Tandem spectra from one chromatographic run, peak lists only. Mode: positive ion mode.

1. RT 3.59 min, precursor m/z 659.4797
659.4767 999
650.9641 272
539.2741 140
574.3814 110
481.2114 87
177.1119 74
555.2676 67
239.0026 61
133.0847 56
301.1376 51
284.2897 48
465.2227 37
460.2846 36
642.3159 34
89.0633 32
195.0342 29
657.3922 26
601.3999 25
599.2239 25
317.1472 24
560.3058 24
301.0744 24

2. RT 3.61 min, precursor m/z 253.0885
195.0363 999
116.9682 717
59.0631 400
253.0895 101
134.9783 73
88.9380 31
114.9522 30

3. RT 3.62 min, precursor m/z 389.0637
195.0361 999
116.9682 283
371.0538 183
389.0635 70
134.9782 45
152.9897 20

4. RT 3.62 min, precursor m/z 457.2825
323.2242 999
457.2834 716
397.2628 99
341.2337 87
85.0287 44
396.9896 44
398.3360 41
232.9799 33
293.0054 27
314.9853 27
341.2512 25
397.3458 24
415.2751 22

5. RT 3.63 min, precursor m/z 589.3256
589.3243 999
395.0706 422
201.0446 181
59.0621 164
100.1136 102
195.0331 60
219.0488 50
529.2618 47
101.1156 31
395.2667 27
397.0631 13
395.3551 13

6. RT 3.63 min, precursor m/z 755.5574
480.2735 999
755.5607 465
498.2874 428
738.5313 273
462.2640 243
663.5215 128
337.2548 71
397.2700 63
323.2240 60
355.2602 59
415.2825 51
126.0223 48
681.5330 37
381.3012 32
720.5242 28
319.2374 23
397.2994 22

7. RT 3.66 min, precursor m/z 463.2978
381.2985 999
463.2975 289
403.2798 274
446.1172 201
430.0832 186
342.0213 134
104.9927 103
329.2376 70
341.0221 57
195.0330 37
148.0688 29
137.0186 26

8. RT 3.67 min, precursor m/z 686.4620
686.4592 999
445.1836 581
279.1239 346
501.2433 181
557.3141 79
335.1880 73
311.3152 53
669.6328 34
445.2259 32
163.1103 28
219.1745 24
310.3038 23
149.0585 22
471.2313 19
431.0894 18
355.0531 16
355.0744 16
207.0443 12

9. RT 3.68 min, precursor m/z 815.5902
815.5910 999
457.2834 961
755.5693 393
323.2252 265
397.2629 101
681.5304 91
663.5202 81
415.2719 58
341.2361 29

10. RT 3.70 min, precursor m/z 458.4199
324.2279 999
100.1127 274
323.2231 224
398.2623 107
342.2379 105
368.2441 44
346.9407 36
83.0871 24

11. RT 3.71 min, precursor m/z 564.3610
423.3457 999
564.3585 427
423.3749 65
69.0723 29
321.3101 25

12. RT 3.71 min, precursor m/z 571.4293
571.4338 999
562.9108 376
89.0572 47
133.0939 34
140.0640 23
133.0833 23
415.9586 20
353.2135 19
221.1329 15
87.0501 9

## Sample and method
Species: Mus musculus
Study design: Male mice of three strains (BKS, BL6, BTBR) with wild-type or db/+ or ob/+ genotypes were fed a control diet or a 54% lard high-fat diet for about 32 weeks. Lipidomics of sciatic nerve was used to find lipid changes linked to diet-induced peripheral neuropathy.
This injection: strain: BKS (C57BLKS/J); genotype: db/+ heterozygote; material: sciatic nerve; method: QTOF positive mode; treatment: control diet; time: 36 weeks of age
Study: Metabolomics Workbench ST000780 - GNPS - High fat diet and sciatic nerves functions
